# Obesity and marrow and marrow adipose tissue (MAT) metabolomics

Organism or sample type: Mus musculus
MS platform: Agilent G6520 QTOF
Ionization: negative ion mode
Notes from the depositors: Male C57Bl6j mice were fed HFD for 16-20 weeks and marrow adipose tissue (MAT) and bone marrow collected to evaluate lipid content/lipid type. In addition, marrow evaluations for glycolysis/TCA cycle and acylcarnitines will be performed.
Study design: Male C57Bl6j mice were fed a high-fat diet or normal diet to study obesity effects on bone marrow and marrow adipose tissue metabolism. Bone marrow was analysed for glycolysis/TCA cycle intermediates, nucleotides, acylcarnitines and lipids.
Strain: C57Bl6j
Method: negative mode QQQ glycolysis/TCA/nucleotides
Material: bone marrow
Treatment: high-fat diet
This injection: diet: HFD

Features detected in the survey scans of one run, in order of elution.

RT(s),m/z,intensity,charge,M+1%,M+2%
712,272.827,1.6e3,-,-,-
712,274.823,1.4e3,-,-,-
712,264.869,1.3e3,-,-,-
713,227.102,1.9e3,-,-,-
713,205.054,1.6e3,-,-,-
713,322.828,1.4e3,-,-,-
714,119.031,1.4e3,-,-,-
714,254.860,1.3e3,-,-,-
715,262.873,2.3e3,-,-,-
715,302.868,1.5e3,-,-,-
716,151.027,1.5e3,-,-,-
720,327.892,1.8e3,-,-,-
720,317.936,1.6e3,-,-,-
720,375.898,1.6e3,-,-,-
720,345.863,1.4e3,-,-,-
720,504.893,1.3e3,-,-,-
721,271.929,3.5e3,-,-,-
721,259.977,2.4e3,-,-,-
721,446.933,2.2e3,-,-,-
721,343.866,1.3e3,-,-,-
722,269.931,5.3e3,-,-,-
722,287.904,2.2e3,-,-,-
722,464.908,1.6e3,-,-,-
722,333.912,1.3e3,-,-,-
723,194.005,2.6e3,-,-,-
723,462.914,2.3e3,-,-,-
723,406.949,1.9e3,-,-,-
723,275.951,1.5e3,-,-,-
724,388.973,4.5e3,-,-,-
725,478.905,1.5e3,-,-,-
726,903.470,3.2e3,2,101,-
726,460.947,1.5e3,-,-,-
726,565.978,1.4e3,-,-,-
726,772.972,1.4e3,-,-,-
726,653.929,1.2e3,-,-,-
727,571.133,5.0e3,1,37,-
728,514.067,4.2e3,-,-,-
728,402.989,4.0e3,-,-,-
728,595.968,2.8e3,-,-,-
728,597.945,2.3e3,-,-,-
728,581.961,2.3e3,-,-,-
728,579.991,1.7e3,-,-,-
728,907.988,1.7e3,-,-,-
729,251.987,4.8e3,-,-,-
729,522.033,4.8e3,1,21,-
729,508.019,3.5e3,-,-,-
729,677.054,2.8e3,1,24,-
729,155.015,2.2e3,-,-,-
729,729.024,2.1e3,-,-,-
729,501.052,1.6e3,-,-,-
729,691.067,1.5e3,-,-,-
729,892.010,1.4e3,-,-,-
729,685.023,1.4e3,-,-,-
729,641.055,1.3e3,-,-,-
730,71.014,4.0e3,-,-,-
730,715.009,3.2e3,-,-,-
730,536.048,2.8e3,1,22,-
730,699.034,1.8e3,-,-,-
730,613.929,1.6e3,-,-,-
730,249.973,1.6e3,-,-,-
730,922.003,1.3e3,-,-,-
730,503.009,1.3e3,-,-,-
730,559.972,1.3e3,-,-,-
730,713.048,1.3e3,-,-,-
731,693.028,3.9e3,1,25,-
731,458.045,2.5e3,-,-,-
731,700.998,2.4e3,-,-,-
731,707.043,2.4e3,1,31,-
731,671.045,1.8e3,1,36,-
731,134.896,1.4e3,-,-,-
731,958.524,1.4e3,2,86,-
731,870.029,1.4e3,-,-,-
732,523.994,4.4e3,-,-,-
732,517.992,4.3e3,-,-,-
732,214.033,3.5e3,-,-,-
732,694.992,2.9e3,1,23,22
732,340.025,2.2e3,-,-,-
732,716.976,1.9e3,-,-,-
732,663.039,1.8e3,-,-,-
732,548.105,1.7e3,1,34,-
732,886.008,1.6e3,-,-,-
733,679.012,3.4e3,1,22,-
733,362.007,2.7e3,-,-,-
733,657.028,2.3e3,-,-,-
733,716.981,1.9e3,-,-,-
733,496.002,1.8e3,-,-,-
733,583.962,1.4e3,-,-,-
733,575.954,1.3e3,-,-,-
733,599.929,1.3e3,-,-,-
734,134.035,4.3e3,-,-,-
734,709.004,3.6e3,-,-,-
734,730.986,3.2e3,1,27,-
734,480.026,3.1e3,-,-,-
734,494.042,2.7e3,1,27,-
734,289.056,2.3e3,-,-,-
734,510.018,2.0e3,-,-,-
734,746.965,1.8e3,-,-,-
734,673.006,1.7e3,-,-,-
734,496.007,1.7e3,-,-,-
734,788.950,1.5e3,-,-,-
